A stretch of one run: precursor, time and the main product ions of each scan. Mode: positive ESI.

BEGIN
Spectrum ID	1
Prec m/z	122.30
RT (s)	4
101.88 : 1000
110.63 : 219
104.88 : 108
78.88 : 83
109.92 : 77
80.86 : 62
100.93 : 52
END

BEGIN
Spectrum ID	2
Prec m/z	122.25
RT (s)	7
101.91 : 1000
110.70 : 241
104.92 : 187
109.84 : 145
100.96 : 127
78.84 : 124
80.81 : 77
END

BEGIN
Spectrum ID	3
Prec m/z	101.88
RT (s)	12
90.31 : 1000
81.37 : 853
99.10 : 106
END

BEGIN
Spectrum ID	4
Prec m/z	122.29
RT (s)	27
101.87 : 1000
110.58 : 264
104.90 : 161
78.89 : 146
80.80 : 132
101.01 : 119
109.67 : 79
END

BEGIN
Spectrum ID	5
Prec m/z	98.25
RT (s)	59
98.24 : 1000
89.38 : 820
88.77 : 117
END

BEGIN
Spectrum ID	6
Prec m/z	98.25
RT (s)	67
98.26 : 1000
89.40 : 874
88.80 : 138
END

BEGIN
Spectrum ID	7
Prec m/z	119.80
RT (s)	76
98.86 : 1000
107.66 : 194
78.84 : 165
101.91 : 135
73.78 : 87
END

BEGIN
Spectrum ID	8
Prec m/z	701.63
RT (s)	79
701.64 : 1000
683.66 : 106
684.64 : 86
657.66 : 26
658.69 : 18
457.44 : 13
591.59 : 12
592.73 : 7
END

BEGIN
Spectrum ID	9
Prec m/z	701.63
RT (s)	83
701.63 : 1000
683.66 : 110
684.72 : 101
657.58 : 22
457.36 : 16
658.76 : 16
591.64 : 15
592.68 : 10
493.40 : 6
458.44 : 6
END

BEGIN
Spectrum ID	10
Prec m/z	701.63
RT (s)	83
701.66 : 1000
683.60 : 117
684.71 : 54
657.68 : 26
591.59 : 19
658.74 : 13
457.43 : 11
592.66 : 7
493.48 : 6
END

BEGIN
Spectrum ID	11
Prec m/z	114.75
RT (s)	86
96.91 : 1000
82.88 : 181
94.32 : 181
72.90 : 143
71.81 : 125
96.08 : 125
68.82 : 121
86.87 : 117
103.37 : 113
102.55 : 105
END

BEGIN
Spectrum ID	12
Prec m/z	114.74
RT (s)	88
96.93 : 1000
102.43 : 173
94.29 : 146
82.88 : 140
68.90 : 131
72.86 : 119
71.92 : 102
93.24 : 101
86.84 : 83
103.33 : 83
END

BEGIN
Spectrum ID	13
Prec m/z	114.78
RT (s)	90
96.85 : 1000
94.26 : 136
95.96 : 135
82.89 : 134
72.88 : 132
71.89 : 127
68.87 : 125
102.35 : 98
86.82 : 81
103.43 : 65
END

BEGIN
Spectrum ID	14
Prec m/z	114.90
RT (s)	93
96.88 : 1000
82.90 : 190
73.84 : 105
68.90 : 104
86.91 : 96
94.32 : 87
72.83 : 69
103.32 : 47
71.93 : 43
END

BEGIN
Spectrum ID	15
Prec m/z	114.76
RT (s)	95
96.83 : 1000
68.89 : 129
96.13 : 103
82.87 : 88
71.90 : 84
86.89 : 74
102.37 : 74
72.84 : 60
85.96 : 41
END

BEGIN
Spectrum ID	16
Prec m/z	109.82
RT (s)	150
98.35 : 1000
89.33 : 954
97.73 : 121
END

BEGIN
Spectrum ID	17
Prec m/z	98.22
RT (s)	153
89.30 : 1000
98.33 : 732
END

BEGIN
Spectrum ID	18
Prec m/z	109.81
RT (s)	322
98.35 : 1000
89.34 : 975
97.75 : 132
END

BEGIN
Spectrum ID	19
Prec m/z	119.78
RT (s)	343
78.88 : 1000
98.73 : 312
107.60 : 130
108.35 : 80
90.94 : 46
END

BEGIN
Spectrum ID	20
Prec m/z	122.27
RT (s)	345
101.93 : 1000
110.57 : 250
104.89 : 133
78.92 : 107
80.85 : 104
109.67 : 73
100.86 : 71
END

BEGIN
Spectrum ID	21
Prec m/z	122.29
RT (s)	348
101.90 : 1000
110.49 : 275
104.82 : 124
78.89 : 99
80.81 : 94
101.00 : 69
END

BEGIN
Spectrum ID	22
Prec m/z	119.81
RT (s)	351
78.83 : 1000
98.80 : 249
107.81 : 100
99.42 : 63
90.80 : 48
END

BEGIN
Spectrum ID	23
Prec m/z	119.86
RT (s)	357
78.84 : 1000
98.81 : 171
107.92 : 134
99.45 : 56
END

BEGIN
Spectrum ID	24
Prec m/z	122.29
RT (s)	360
101.92 : 1000
110.83 : 172
110.12 : 163
104.84 : 152
78.90 : 115
80.82 : 115
101.25 : 113
END

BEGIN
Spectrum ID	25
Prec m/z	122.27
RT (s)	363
101.89 : 1000
110.70 : 210
104.87 : 108
78.79 : 95
80.81 : 85
109.87 : 71
100.92 : 58
END

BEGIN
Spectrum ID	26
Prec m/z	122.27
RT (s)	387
101.93 : 1000
110.62 : 229
104.88 : 163
101.29 : 135
78.86 : 124
109.80 : 115
80.85 : 101
END

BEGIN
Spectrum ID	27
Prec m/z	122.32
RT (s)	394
101.84 : 1000
110.59 : 217
104.89 : 105
78.88 : 90
80.86 : 84
109.75 : 44
END

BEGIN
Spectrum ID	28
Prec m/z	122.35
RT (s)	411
101.92 : 1000
110.80 : 120
110.17 : 110
104.82 : 77
80.79 : 71
78.83 : 60
END

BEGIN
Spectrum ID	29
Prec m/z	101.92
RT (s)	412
90.23 : 1000
81.37 : 891
99.14 : 105
END

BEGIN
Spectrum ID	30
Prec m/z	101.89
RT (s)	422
90.30 : 1000
81.37 : 859
99.13 : 102
END

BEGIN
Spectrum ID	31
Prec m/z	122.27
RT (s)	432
101.82 : 1000
110.64 : 265
104.80 : 171
78.89 : 117
80.87 : 117
109.78 : 68
END

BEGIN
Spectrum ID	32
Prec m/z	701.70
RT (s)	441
701.63 : 1000
683.63 : 108
684.73 : 91
657.72 : 22
457.40 : 15
591.63 : 14
658.75 : 13
592.73 : 7
458.51 : 5
END

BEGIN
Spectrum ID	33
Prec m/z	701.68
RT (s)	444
701.67 : 1000
683.63 : 127
684.66 : 90
657.73 : 24
658.70 : 16
591.65 : 15
457.49 : 12
592.69 : 11
493.34 : 8
END

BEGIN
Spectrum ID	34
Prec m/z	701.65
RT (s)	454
701.64 : 1000
683.64 : 119
684.65 : 90
657.68 : 19
591.64 : 15
658.73 : 13
457.39 : 12
592.72 : 8
493.52 : 8
END

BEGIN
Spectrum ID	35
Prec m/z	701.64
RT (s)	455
701.67 : 1000
683.61 : 107
684.75 : 50
657.67 : 22
457.53 : 14
658.75 : 11
591.70 : 10
END

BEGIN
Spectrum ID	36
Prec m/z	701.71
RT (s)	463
701.63 : 1000
683.70 : 109
684.79 : 75
657.68 : 19
658.81 : 15
591.55 : 13
457.45 : 12
592.67 : 9
458.53 : 6
574.57 : 6
END

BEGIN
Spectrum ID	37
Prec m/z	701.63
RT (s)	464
701.64 : 1000
683.66 : 110
684.75 : 57
657.66 : 29
591.70 : 15
457.48 : 11
658.66 : 7
493.30 : 5
END

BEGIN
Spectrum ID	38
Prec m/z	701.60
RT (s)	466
701.65 : 1000
683.60 : 124
684.67 : 98
657.75 : 20
658.76 : 14
457.53 : 12
591.66 : 12
592.71 : 9
458.48 : 7
END

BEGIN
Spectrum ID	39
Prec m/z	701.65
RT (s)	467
701.67 : 1000
683.65 : 113
684.71 : 59
657.73 : 21
457.40 : 15
591.67 : 13
658.72 : 8
493.43 : 5
END

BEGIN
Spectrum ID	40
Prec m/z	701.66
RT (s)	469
701.65 : 1000
683.64 : 105
684.65 : 95
657.63 : 19
591.67 : 15
457.48 : 12
658.71 : 11
592.61 : 6
458.56 : 5
END

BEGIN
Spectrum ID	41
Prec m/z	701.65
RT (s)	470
701.67 : 1000
683.63 : 108
684.71 : 55
657.63 : 20
591.67 : 17
457.52 : 12
658.71 : 11
592.69 : 6
END

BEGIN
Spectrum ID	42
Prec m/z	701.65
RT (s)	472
701.64 : 1000
684.66 : 104
683.62 : 97
657.69 : 25
658.70 : 19
457.49 : 15
591.70 : 14
458.50 : 7
592.66 : 6
699.57 : 6
END

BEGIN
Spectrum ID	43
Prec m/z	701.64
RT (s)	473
701.65 : 1000
683.64 : 102
684.63 : 58
657.61 : 20
457.48 : 18
591.65 : 16
658.74 : 11
493.46 : 6
END

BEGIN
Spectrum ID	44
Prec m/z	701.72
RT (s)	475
701.65 : 1000
683.66 : 105
684.72 : 89
657.70 : 21
658.68 : 16
591.59 : 14
457.48 : 11
592.66 : 8
458.52 : 7
493.37 : 7
END

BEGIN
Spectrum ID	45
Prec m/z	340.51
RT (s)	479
276.88 : 1000
331.45 : 914
210.09 : 318
227.13 : 185
228.09 : 100
209.10 : 87
211.17 : 41
END

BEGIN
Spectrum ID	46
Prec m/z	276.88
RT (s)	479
227.23 : 1000
210.05 : 738
211.18 : 56
268.05 : 48
218.19 : 41
228.11 : 41
END

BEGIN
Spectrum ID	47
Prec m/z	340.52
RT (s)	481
276.89 : 1000
331.45 : 982
210.09 : 368
227.15 : 199
209.18 : 105
228.10 : 99
211.19 : 52
332.43 : 50
277.75 : 50
END

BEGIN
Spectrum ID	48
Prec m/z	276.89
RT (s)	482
227.19 : 1000
210.16 : 602
211.11 : 97
147.03 : 49
267.89 : 43
213.32 : 42
END

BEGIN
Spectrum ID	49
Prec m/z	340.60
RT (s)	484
276.91 : 1000
331.45 : 872
210.10 : 324
227.18 : 219
228.17 : 88
209.06 : 68
332.39 : 65
END

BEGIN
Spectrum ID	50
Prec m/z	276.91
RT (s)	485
227.21 : 1000
210.07 : 569
211.20 : 80
267.77 : 73
99.93 : 45
END

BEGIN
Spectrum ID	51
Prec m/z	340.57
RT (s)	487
331.43 : 1000
276.88 : 982
210.07 : 328
227.14 : 219
228.17 : 94
209.09 : 88
332.30 : 68
211.14 : 58
END

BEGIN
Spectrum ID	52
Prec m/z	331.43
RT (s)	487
322.45 : 1000
267.89 : 493
210.07 : 285
281.79 : 282
326.39 : 225
209.18 : 106
325.40 : 95
226.22 : 64
323.33 : 52
END

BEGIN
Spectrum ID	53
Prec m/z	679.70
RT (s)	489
661.63 : 1000
662.66 : 376
435.48 : 188
453.58 : 64
436.42 : 53
336.27 : 53
452.64 : 48
209.12 : 46
END

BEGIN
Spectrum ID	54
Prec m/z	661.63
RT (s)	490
452.48 : 1000
643.60 : 975
562.55 : 710
436.45 : 481
336.26 : 311
435.44 : 311
453.56 : 304
644.71 : 288
326.42 : 275
561.74 : 171
END

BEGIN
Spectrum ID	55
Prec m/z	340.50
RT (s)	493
276.91 : 1000
331.31 : 668
332.00 : 297
210.12 : 293
227.17 : 181
209.15 : 101
228.18 : 100
END

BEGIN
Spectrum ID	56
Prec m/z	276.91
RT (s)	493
227.23 : 1000
210.09 : 676
211.15 : 76
267.60 : 58
213.26 : 41
END

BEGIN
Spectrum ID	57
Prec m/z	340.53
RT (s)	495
276.87 : 1000
331.45 : 934
210.11 : 336
227.14 : 203
209.12 : 110
228.19 : 98
332.46 : 48
277.74 : 43
END

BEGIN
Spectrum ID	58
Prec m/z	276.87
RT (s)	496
227.25 : 1000
210.19 : 595
267.93 : 118
211.24 : 65
END

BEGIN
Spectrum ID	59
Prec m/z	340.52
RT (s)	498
276.90 : 1000
331.46 : 904
210.10 : 360
227.12 : 216
228.08 : 105
209.07 : 98
332.36 : 62
277.81 : 58
END

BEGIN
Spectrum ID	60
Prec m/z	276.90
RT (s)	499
227.10 : 1000
210.05 : 671
227.74 : 213
211.24 : 146
213.38 : 59
228.38 : 52
268.14 : 41
END

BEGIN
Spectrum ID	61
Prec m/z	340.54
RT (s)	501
276.89 : 1000
331.47 : 878
210.16 : 311
227.17 : 200
228.08 : 113
209.13 : 84
332.36 : 71
211.14 : 48
END

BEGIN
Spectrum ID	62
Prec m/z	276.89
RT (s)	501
227.20 : 1000
210.04 : 610
267.91 : 79
211.15 : 50
END

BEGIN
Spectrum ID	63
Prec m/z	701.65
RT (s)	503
701.64 : 1000
683.67 : 108
684.72 : 98
657.69 : 23
658.70 : 17
457.50 : 15
591.75 : 15
592.62 : 6
END

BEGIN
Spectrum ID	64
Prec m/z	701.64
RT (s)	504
701.66 : 1000
683.58 : 113
684.72 : 56
657.72 : 21
457.41 : 14
591.60 : 13
658.71 : 6
592.52 : 5
END

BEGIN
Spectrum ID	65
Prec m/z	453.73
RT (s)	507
444.65 : 1000
390.08 : 218
340.41 : 127
337.27 : 80
445.53 : 71
210.17 : 69
435.56 : 63
END

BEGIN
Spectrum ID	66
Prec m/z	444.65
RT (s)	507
435.64 : 1000
395.00 : 406
381.09 : 247
210.12 : 187
336.24 : 161
331.88 : 142
331.25 : 136
436.55 : 125
226.10 : 103
337.33 : 95
END

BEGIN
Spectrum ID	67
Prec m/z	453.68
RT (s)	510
444.67 : 1000
390.08 : 237
340.40 : 105
337.28 : 70
210.06 : 65
445.59 : 60
435.61 : 56
END

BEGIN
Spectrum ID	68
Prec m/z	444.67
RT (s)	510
435.61 : 1000
394.98 : 279
331.45 : 182
381.09 : 150
210.14 : 150
436.56 : 131
336.25 : 126
337.25 : 119
209.08 : 82
226.21 : 77
END

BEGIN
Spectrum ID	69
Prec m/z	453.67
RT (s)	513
444.61 : 1000
390.06 : 209
340.42 : 94
445.52 : 75
337.31 : 73
210.14 : 59
435.51 : 43
END

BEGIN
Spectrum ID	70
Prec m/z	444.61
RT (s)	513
435.61 : 1000
394.99 : 342
331.54 : 255
381.15 : 204
336.32 : 168
210.20 : 131
337.39 : 116
436.45 : 101
226.14 : 88
209.14 : 84
END

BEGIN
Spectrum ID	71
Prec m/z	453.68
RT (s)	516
444.67 : 1000
390.04 : 258
340.28 : 105
337.30 : 71
445.50 : 58
210.15 : 49
435.56 : 47
END

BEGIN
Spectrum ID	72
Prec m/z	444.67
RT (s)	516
435.47 : 1000
436.20 : 527
336.31 : 315
394.85 : 302
331.49 : 262
381.06 : 253
210.07 : 215
226.15 : 164
395.56 : 137
337.37 : 103
END

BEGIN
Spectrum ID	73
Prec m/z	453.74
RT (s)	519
444.64 : 1000
390.07 : 215
340.43 : 104
445.48 : 97
337.26 : 73
435.64 : 52
210.17 : 49
END

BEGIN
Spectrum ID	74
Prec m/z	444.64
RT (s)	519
435.61 : 1000
394.96 : 367
331.45 : 217
336.30 : 175
210.14 : 137
436.49 : 120
226.11 : 109
337.32 : 94
380.95 : 87
381.57 : 77
END

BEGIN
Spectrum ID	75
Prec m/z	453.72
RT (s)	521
444.45 : 1000
445.10 : 613
390.07 : 374
340.42 : 190
337.27 : 105
435.62 : 90
210.09 : 75
227.09 : 42
END

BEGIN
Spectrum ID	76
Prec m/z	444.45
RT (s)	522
435.62 : 1000
394.98 : 262
331.49 : 217
336.36 : 149
210.18 : 119
337.31 : 115
381.50 : 106
436.65 : 86
226.28 : 85
380.85 : 77
END

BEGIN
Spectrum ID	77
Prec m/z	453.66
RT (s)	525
444.64 : 1000
390.10 : 242
340.26 : 88
445.47 : 84
337.23 : 77
210.11 : 58
435.46 : 44
END

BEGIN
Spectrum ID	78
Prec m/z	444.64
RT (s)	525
435.68 : 1000
394.92 : 269
331.50 : 185
381.10 : 172
336.24 : 163
210.12 : 141
226.15 : 97
395.63 : 93
337.36 : 80
436.60 : 68
END

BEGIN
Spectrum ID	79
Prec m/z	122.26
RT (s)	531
101.88 : 1000
104.82 : 184
110.74 : 179
80.77 : 153
78.90 : 141
109.94 : 124
100.85 : 69
END

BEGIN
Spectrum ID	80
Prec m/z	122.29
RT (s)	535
101.92 : 1000
110.64 : 213
104.86 : 117
80.72 : 106
78.89 : 74
109.91 : 49
100.91 : 42
END

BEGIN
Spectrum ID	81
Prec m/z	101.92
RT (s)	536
90.29 : 1000
81.39 : 846
99.15 : 105
END

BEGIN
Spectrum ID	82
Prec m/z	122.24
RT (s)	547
101.84 : 1000
110.04 : 189
104.84 : 173
110.81 : 158
78.89 : 139
80.84 : 134
100.94 : 76
END

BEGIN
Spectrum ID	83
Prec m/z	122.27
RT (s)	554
101.91 : 1000
110.75 : 155
104.86 : 123
110.11 : 120
80.81 : 106
78.82 : 86
END

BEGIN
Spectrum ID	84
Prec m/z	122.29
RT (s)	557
101.89 : 1000
110.74 : 182
104.86 : 103
80.83 : 86
78.80 : 84
110.05 : 54
END

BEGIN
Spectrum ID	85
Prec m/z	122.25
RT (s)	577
101.90 : 1000
110.61 : 204
80.73 : 162
104.93 : 159
78.90 : 128
100.90 : 70
109.75 : 70
END

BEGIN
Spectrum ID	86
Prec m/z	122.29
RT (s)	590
101.88 : 1000
110.75 : 188
104.79 : 113
78.81 : 94
80.84 : 86
109.91 : 85
END

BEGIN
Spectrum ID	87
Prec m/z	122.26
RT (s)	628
101.93 : 1000
110.67 : 232
104.92 : 125
101.27 : 114
78.79 : 107
80.77 : 99
109.85 : 53
END

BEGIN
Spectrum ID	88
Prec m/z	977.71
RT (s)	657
959.75 : 1000
639.51 : 939
621.53 : 628
941.68 : 364
657.62 : 210
603.61 : 174
595.50 : 157
923.82 : 157
387.37 : 98
585.56 : 70
END

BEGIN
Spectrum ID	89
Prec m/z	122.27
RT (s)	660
101.88 : 1000
110.73 : 225
104.80 : 113
78.89 : 96
80.75 : 89
110.07 : 80
101.08 : 46
END

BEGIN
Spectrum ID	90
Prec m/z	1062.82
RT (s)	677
977.76 : 1000
1044.78 : 769
995.68 : 219
959.68 : 156
657.53 : 98
639.55 : 48
1044.17 : 47
END

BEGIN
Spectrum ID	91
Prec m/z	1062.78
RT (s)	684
977.68 : 1000
1044.74 : 757
995.57 : 179
959.66 : 142
657.47 : 102
END

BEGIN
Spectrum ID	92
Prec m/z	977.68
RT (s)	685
959.75 : 1000
639.53 : 981
621.57 : 657
941.79 : 384
603.58 : 240
657.55 : 151
577.63 : 105
595.64 : 100
923.74 : 92
559.54 : 77
END

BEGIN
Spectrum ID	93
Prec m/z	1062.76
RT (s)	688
977.71 : 1000
1044.73 : 795
995.58 : 207
959.68 : 154
657.52 : 122
639.58 : 41
END

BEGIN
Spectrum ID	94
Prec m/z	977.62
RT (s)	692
639.49 : 1000
959.70 : 905
621.52 : 609
941.77 : 301
603.60 : 268
657.59 : 200
923.76 : 146
595.51 : 108
585.60 : 102
577.61 : 83
END

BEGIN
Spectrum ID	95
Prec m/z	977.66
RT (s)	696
639.59 : 1000
959.72 : 996
621.54 : 587
603.67 : 269
941.82 : 242
657.56 : 239
595.57 : 96
497.51 : 89
577.51 : 76
707.59 : 70
END

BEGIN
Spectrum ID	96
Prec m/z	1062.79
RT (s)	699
977.67 : 1000
1044.72 : 781
995.63 : 212
959.77 : 142
657.49 : 102
639.50 : 47
END

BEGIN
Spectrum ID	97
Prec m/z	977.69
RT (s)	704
959.78 : 1000
639.48 : 962
621.64 : 666
941.72 : 405
603.49 : 246
657.63 : 193
923.80 : 175
595.65 : 147
577.69 : 99
497.51 : 89
END

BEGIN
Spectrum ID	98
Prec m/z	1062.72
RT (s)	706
977.72 : 1000
1044.68 : 735
995.64 : 185
959.66 : 158
657.51 : 103
END

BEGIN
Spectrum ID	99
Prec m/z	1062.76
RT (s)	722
977.75 : 1000
1044.64 : 775
995.67 : 211
959.84 : 124
657.51 : 116
639.55 : 45
END

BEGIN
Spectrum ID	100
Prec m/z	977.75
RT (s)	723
959.80 : 1000
639.58 : 956
621.56 : 684
941.69 : 352
603.59 : 234
657.59 : 182
923.64 : 112
497.41 : 108
577.68 : 105
595.56 : 72
END

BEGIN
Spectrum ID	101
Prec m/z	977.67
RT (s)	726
639.52 : 1000
959.74 : 875
621.59 : 582
941.75 : 351
657.46 : 245
603.61 : 188
595.51 : 132
577.57 : 125
923.69 : 107
585.62 : 92
END

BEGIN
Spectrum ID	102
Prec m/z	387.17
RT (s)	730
281.15 : 1000
263.05 : 649
126.93 : 345
369.31 : 338
265.18 : 299
232.99 : 237
118.92 : 219
245.05 : 156
144.98 : 127
136.92 : 101
END

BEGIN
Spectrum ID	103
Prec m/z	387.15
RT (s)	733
281.13 : 1000
263.02 : 656
265.12 : 339
369.33 : 336
126.84 : 232
233.08 : 206
118.89 : 195
144.96 : 114
245.12 : 106
137.00 : 101
END

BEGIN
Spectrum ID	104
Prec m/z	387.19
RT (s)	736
281.17 : 1000
263.09 : 569
369.28 : 298
126.92 : 289
265.14 : 260
118.95 : 169
233.07 : 155
245.06 : 149
144.93 : 79
137.01 : 55
END

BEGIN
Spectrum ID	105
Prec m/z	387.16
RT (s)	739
281.14 : 1000
263.13 : 496
265.10 : 313
369.20 : 283
126.92 : 278
233.09 : 201
118.94 : 167
245.13 : 143
144.96 : 93
136.95 : 54
END

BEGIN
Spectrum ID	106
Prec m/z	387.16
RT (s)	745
281.17 : 1000
263.13 : 564
369.32 : 354
265.18 : 265
126.94 : 231
233.02 : 174
118.89 : 139
245.11 : 125
144.99 : 59
202.94 : 55
END

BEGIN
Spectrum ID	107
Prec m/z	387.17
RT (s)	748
281.17 : 1000
263.08 : 523
265.12 : 326
126.84 : 296
369.22 : 267
118.94 : 177
233.08 : 168
245.11 : 137
144.88 : 110
203.09 : 56
END

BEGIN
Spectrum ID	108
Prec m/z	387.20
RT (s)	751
281.17 : 1000
263.11 : 559
126.89 : 283
265.17 : 272
369.28 : 272
118.88 : 164
233.14 : 141
245.09 : 128
144.97 : 92
136.96 : 87
END

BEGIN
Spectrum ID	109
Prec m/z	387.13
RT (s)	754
281.07 : 1000
263.14 : 496
265.06 : 281
126.90 : 273
369.27 : 211
118.92 : 195
233.03 : 126
144.93 : 114
245.13 : 104
137.01 : 65
END

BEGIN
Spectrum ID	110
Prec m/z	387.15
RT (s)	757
281.09 : 1000
263.10 : 540
265.22 : 297
126.97 : 285
369.26 : 254
118.95 : 201
245.15 : 159
144.94 : 156
233.03 : 155
136.97 : 80
END

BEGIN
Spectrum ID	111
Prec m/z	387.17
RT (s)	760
281.16 : 1000
263.09 : 527
369.19 : 405
265.17 : 330
126.98 : 270
118.97 : 183
233.09 : 169
144.95 : 90
245.10 : 85
136.97 : 44
END

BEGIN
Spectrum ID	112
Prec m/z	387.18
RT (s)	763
281.18 : 1000
263.05 : 596
126.94 : 325
265.22 : 306
369.28 : 297
118.91 : 178
233.03 : 156
245.11 : 114
144.93 : 73
136.96 : 59
END

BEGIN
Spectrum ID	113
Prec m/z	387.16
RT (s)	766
281.15 : 1000
263.15 : 561
369.20 : 281
265.19 : 259
126.91 : 256
233.05 : 193
118.93 : 167
245.05 : 120
144.92 : 86
203.02 : 61
END

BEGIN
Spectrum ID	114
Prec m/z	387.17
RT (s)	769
281.21 : 1000
263.03 : 421
369.31 : 308
126.86 : 304
265.11 : 284
118.98 : 165
233.07 : 163
245.09 : 113
136.98 : 84
144.98 : 81
END

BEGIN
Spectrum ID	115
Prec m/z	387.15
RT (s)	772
281.11 : 1000
263.11 : 435
369.28 : 300
265.17 : 278
126.92 : 249
118.94 : 174
233.06 : 156
245.02 : 119
136.91 : 67
144.89 : 65
END

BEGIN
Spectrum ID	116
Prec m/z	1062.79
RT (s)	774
977.67 : 1000
1044.64 : 805
995.60 : 215
959.69 : 143
657.57 : 116
END

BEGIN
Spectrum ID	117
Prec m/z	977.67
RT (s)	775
639.55 : 1000
959.68 : 724
621.52 : 411
941.79 : 267
603.64 : 172
657.66 : 140
595.58 : 97
923.73 : 69
577.64 : 67
497.56 : 50
END

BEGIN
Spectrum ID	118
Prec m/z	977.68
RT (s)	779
959.78 : 1000
639.53 : 929
621.56 : 613
941.80 : 311
603.54 : 179
657.62 : 151
923.77 : 114
595.52 : 100
577.59 : 88
585.55 : 62
END

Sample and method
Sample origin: Celastrus orbiculatus
Acquired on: Thermo LTQ
Title: 20200424 Celastrace orbiculatus CBNU
Repository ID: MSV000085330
